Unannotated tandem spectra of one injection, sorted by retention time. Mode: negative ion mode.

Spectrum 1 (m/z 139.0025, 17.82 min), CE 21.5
Ion m/z, Rel. Int.
67.017, 1190
69.990, 10000
72.898, 943
111.007, 3821
121.157, 1227
139.003, 3447

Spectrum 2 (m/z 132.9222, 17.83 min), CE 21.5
Ion m/z, Rel. Int.
100.932, 928
115.919, 10000
116.919, 452
132.922, 1783

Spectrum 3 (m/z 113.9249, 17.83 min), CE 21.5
Ion m/z, Rel. Int.
57.064, 89
68.994, 4368
69.998, 4016
71.010, 424
97.930, 1140
113.925, 10000

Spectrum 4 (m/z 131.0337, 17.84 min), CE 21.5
Ion m/z, Rel. Int.
85.064, 1801
87.044, 3884
98.937, 630
99.924, 3408
113.925, 10000
131.034, 2174

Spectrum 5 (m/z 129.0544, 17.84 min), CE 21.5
Ion m/z, Rel. Int.
84.937, 1606
85.028, 7720
93.005, 1891
99.924, 10000
101.023, 2059
108.004, 1675
109.862, 1543
120.142, 1459
129.055, 3740

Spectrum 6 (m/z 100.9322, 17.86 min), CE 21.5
Ion m/z, Rel. Int.
99.924, 2913
100.925, 2615
100.932, 10000
100.967, 58

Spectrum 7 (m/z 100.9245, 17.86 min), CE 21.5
Ion m/z, Rel. Int.
99.924, 3311
100.901, 50
100.925, 3037
100.932, 10000
100.966, 66

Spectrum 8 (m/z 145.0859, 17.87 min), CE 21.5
Ion m/z, Rel. Int.
83.049, 265
99.924, 399
100.932, 6284
101.059, 341
101.932, 787
115.919, 10000
116.919, 956
116.927, 508
145.086, 317

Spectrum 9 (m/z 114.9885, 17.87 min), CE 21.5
Ion m/z, Rel. Int.
68.994, 1714
70.943, 404
97.930, 1085
99.924, 10000

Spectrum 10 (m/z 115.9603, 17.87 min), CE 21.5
Ion m/z, Rel. Int.
68.934, 3875
68.938, 864
99.924, 10000
115.962, 425

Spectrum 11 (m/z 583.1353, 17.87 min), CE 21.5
Ion m/z, Rel. Int.
69.910, 4468
69.914, 9326
93.065, 1301
115.919, 8506
144.922, 10000
237.181, 1267
269.932, 1416
391.967, 1375
418.318, 1326
488.291, 1506

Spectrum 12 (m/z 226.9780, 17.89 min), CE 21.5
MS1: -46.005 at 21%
Ion m/z, Rel. Int.
68.994, 602
112.984, 10000
194.921, 241

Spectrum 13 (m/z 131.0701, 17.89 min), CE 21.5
Ion m/z, Rel. Int.
79.948, 415
85.064, 2074
87.044, 4402
98.938, 671
99.924, 3511
113.925, 10000
131.070, 2759

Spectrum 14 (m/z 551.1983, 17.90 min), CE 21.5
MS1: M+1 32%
Ion m/z, Rel. Int.
68.994, 736
112.984, 10000
277.054, 200
459.942, 242
499.420, 247

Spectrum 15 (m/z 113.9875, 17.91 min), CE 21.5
Ion m/z, Rel. Int.
59.049, 288
68.994, 10000
69.998, 8832
97.930, 1985
113.988, 1867

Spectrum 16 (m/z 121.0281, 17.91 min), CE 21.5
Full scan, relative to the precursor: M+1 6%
Ion m/z, Rel. Int.
94.028, 757
121.028, 10000

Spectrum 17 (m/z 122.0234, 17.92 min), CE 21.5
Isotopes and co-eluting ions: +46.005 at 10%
Ion m/z, Rel. Int.
55.078, 362
68.879, 10000
94.028, 2961
122.024, 8687

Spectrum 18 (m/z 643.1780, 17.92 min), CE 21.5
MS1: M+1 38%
Ion m/z, Rel. Int.
100.932, 2347
115.919, 4072
158.974, 10000
381.244, 389

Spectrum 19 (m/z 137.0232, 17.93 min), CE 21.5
Ion m/z, Rel. Int.
93.033, 10000
93.044, 2042
137.023, 9395

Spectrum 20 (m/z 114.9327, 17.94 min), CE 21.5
Ion m/z, Rel. Int.
68.994, 2549
71.048, 160
97.930, 867
99.924, 7490
114.933, 10000

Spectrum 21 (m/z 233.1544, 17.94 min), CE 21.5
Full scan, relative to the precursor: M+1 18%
Ion m/z, Rel. Int.
63.031, 87
73.054, 85
77.038, 86
83.049, 105
97.064, 108
159.065, 226
188.942, 166
200.940, 180
201.940, 147
233.154, 10000

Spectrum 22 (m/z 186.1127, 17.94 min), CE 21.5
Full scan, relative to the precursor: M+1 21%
Ion m/z, Rel. Int.
125.096, 6509
127.888, 210
139.888, 439
141.904, 362
142.094, 304
142.897, 1196
158.080, 194
158.892, 1776
169.086, 286
186.113, 10000

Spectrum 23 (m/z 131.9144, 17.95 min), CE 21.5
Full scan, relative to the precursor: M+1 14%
Ion m/z, Rel. Int.
99.924, 726
100.932, 743
115.919, 10000

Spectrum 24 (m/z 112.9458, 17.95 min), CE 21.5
Ion m/z, Rel. Int.
68.994, 10000

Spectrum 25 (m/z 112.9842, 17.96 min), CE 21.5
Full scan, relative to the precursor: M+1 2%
Ion m/z, Rel. Int.
68.994, 10000
112.984, 946

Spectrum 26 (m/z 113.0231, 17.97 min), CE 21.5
Ion m/z, Rel. Int.
68.994, 10000

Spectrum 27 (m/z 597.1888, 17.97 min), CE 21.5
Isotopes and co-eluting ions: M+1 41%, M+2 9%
Ion m/z, Rel. Int.
100.932, 1786
112.984, 1199
115.919, 4004
154.932, 218
158.974, 10000
315.963, 207
451.071, 246
452.193, 243

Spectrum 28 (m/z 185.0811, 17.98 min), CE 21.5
Ion m/z, Rel. Int.
70.958, 2913
123.080, 1163
125.096, 1975
138.889, 726
139.889, 806
140.899, 7456
141.091, 7520
141.904, 562
156.894, 10000
185.081, 5835

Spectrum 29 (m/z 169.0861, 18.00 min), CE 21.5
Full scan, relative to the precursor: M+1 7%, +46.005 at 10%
Ion m/z, Rel. Int.
55.017, 286
63.080, 272
71.049, 598
83.049, 606
97.064, 536
123.081, 459
125.060, 818
125.096, 10000
169.086, 4126

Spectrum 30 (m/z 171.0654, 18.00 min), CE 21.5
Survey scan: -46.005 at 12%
Ion m/z, Rel. Int.
59.012, 607
70.093, 4373
83.049, 648
109.064, 941
111.081, 616
115.919, 556
127.075, 10000
127.112, 1432
171.065, 4280

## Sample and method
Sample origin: Solanum lycopersicum
MS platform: Thermo Q Exactive Plus Orbitrap
Method: C30 reversed phase, negative mode
Treatment: control (no waterlogging)
Material: roots
Strain: Moneymaker
Extract: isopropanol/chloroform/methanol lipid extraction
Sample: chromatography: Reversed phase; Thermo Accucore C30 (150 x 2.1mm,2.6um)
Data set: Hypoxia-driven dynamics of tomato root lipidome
